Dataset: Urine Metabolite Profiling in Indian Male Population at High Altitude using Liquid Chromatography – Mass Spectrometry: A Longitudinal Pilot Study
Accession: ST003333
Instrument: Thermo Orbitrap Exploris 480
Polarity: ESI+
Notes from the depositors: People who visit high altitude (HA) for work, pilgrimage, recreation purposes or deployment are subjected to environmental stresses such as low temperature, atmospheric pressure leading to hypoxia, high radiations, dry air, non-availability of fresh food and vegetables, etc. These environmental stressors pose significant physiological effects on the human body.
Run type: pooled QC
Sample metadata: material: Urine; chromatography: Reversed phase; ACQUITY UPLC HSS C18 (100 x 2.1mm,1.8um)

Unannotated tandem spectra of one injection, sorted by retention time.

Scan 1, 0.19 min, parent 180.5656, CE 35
MZ | INTENSITY [%]
----- | -----
105.0335 | 100
106.0369 | 7

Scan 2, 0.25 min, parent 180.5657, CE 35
MZ | INTENSITY [%]
----- | -----
105.0335 | 100
106.0369 | 8

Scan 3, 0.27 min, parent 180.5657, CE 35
MZ | INTENSITY [%]
----- | -----
105.0335 | 100
106.0369 | 8

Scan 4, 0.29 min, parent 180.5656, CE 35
MZ | INTENSITY [%]
----- | -----
105.0335 | 100
106.0369 | 8

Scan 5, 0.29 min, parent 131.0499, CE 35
MZ | INTENSITY [%]
----- | -----
84.0444 | 100
85.0478 | 5

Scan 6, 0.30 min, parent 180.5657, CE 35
MZ | INTENSITY [%]
----- | -----
105.0335 | 100
106.0369 | 8

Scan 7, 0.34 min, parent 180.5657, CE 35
MZ | INTENSITY [%]
----- | -----
105.0335 | 100
106.0369 | 8

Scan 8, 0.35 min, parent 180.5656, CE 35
MZ | INTENSITY [%]
----- | -----
105.0335 | 100
106.0369 | 8

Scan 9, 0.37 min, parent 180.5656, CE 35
MZ | INTENSITY [%]
----- | -----
105.0335 | 100
106.0368 | 7

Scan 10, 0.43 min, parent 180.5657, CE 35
MZ | INTENSITY [%]
----- | -----
105.0335 | 100
106.0369 | 8

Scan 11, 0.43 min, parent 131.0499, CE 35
MZ | INTENSITY [%]
----- | -----
84.0444 | 100
85.0478 | 5

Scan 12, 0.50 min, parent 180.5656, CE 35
MZ | INTENSITY [%]
----- | -----
105.0335 | 100
106.0368 | 7

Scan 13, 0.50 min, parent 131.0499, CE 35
MZ | INTENSITY [%]
----- | -----
84.0444 | 100
85.0478 | 4

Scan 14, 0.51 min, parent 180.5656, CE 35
MZ | INTENSITY [%]
----- | -----
105.0335 | 100
106.0368 | 7

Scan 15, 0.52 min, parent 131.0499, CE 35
MZ | INTENSITY [%]
----- | -----
84.0444 | 100
85.0478 | 5

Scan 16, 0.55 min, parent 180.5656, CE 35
MZ | INTENSITY [%]
----- | -----
105.0335 | 100
106.0368 | 7

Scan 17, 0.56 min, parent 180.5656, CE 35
MZ | INTENSITY [%]
----- | -----
105.0335 | 100
106.0369 | 8

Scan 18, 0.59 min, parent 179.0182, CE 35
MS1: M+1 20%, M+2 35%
MZ | INTENSITY [%]
----- | -----
105.0335 | 100

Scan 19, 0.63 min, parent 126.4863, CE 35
MZ | INTENSITY [%]
----- | -----
84.9597 | 100
110.0087 | 5

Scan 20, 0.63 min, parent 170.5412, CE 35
MZ | INTENSITY [%]
----- | -----
101.0196 | 41
102.0202 | 4
119.0302 | 18
129.0145 | 100
130.0153 | 12
147.0250 | 97
148.0260 | 12

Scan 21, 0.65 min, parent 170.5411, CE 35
MZ | INTENSITY [%]
----- | -----
101.0196 | 44
102.0203 | 6
119.0302 | 19
129.0145 | 100
130.0152 | 13
147.0250 | 100
148.0260 | 13

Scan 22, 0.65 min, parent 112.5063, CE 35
MZ | INTENSITY [%]
----- | -----
49.9969 | 6
56.9648 | 23
59.0022 | 39
61.0396 | 24
68.0075 | 100
70.9797 | 8
74.9754 | 6
77.0128 | 66
80.0171 | 7
81.0296 | 31
84.0113 | 9
86.0181 | 6
88.9904 | 4
89.0224 | 6
90.0349 | 73
100.0288 | 4

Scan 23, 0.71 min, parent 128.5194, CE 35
MZ | INTENSITY [%]
----- | -----
68.9822 | 28
69.9830 | 4
82.0138 | 55
83.0146 | 7
86.9927 | 19
100.0243 | 20
101.0196 | 10
101.0252 | 7
105.0033 | 5
110.0087 | 100
111.0096 | 12
119.0303 | 6

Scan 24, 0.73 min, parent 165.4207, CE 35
MZ | INTENSITY [%]
----- | -----
51.0706 | 17
54.0299 | 15
62.9817 | 100
72.0273 | 14
109.0887 | 14
119.1360 | 16
125.1045 | 13

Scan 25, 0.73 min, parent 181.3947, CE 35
MZ | INTENSITY [%]
----- | -----
81.8763 | 93
109.9299 | 100
161.1036 | 89
169.8447 | 83

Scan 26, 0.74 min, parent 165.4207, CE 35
MZ | INTENSITY [%]
----- | -----
62.9817 | 100
103.8689 | 11
110.8716 | 11

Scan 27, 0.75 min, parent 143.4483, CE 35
MZ | INTENSITY [%]
----- | -----
82.9449 | 6
84.9597 | 6
124.9375 | 100

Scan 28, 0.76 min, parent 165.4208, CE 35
MZ | INTENSITY [%]
----- | -----
51.0638 | 8
62.9817 | 100
83.9168 | 8
126.1318 | 7

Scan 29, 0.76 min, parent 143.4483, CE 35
MZ | INTENSITY [%]
----- | -----
82.9449 | 21
83.0216 | 31
124.9376 | 100

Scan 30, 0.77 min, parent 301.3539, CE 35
MZ | INTENSITY [%]
----- | -----
83.0216 | 10
164.9207 | 7
164.9302 | 19
180.8946 | 100
180.9042 | 81
182.9021 | 4
198.9967 | 22
241.0188 | 8
282.8431 | 6

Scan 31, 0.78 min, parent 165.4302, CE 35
MZ | INTENSITY [%]
----- | -----
62.9817 | 100
80.9478 | 31

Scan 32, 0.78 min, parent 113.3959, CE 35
MZ | INTENSITY [%]
----- | -----
86.0713 | 100

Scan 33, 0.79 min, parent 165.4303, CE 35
MZ | INTENSITY [%]
----- | -----
62.9817 | 100
80.9479 | 55
87.9756 | 8

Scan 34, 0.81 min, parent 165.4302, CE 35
MZ | INTENSITY [%]
----- | -----
52.9706 | 30
55.9268 | 29
62.9817 | 100
74.0236 | 44
115.8881 | 31
138.1024 | 53

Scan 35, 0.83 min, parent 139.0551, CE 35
MZ | INTENSITY [%]
----- | -----
92.0495 | 7
94.0652 | 10
139.0583 | 100

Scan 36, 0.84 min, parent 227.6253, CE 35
MZ | INTENSITY [%]
----- | -----
114.0661 | 100
115.0695 | 5

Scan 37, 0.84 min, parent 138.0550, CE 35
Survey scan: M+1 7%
MZ | INTENSITY [%]
----- | -----
94.0651 | 1
138.0549 | 100

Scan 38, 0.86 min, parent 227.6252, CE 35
MZ | INTENSITY [%]
----- | -----
114.0661 | 100
115.0695 | 5

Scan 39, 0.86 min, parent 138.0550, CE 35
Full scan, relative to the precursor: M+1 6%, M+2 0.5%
MZ | INTENSITY [%]
----- | -----
94.0652 | 1
138.0550 | 100

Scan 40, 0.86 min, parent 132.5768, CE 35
MZ | INTENSITY [%]
----- | -----
87.0442 | 5
90.0550 | 100
114.0913 | 4
115.0946 | 11
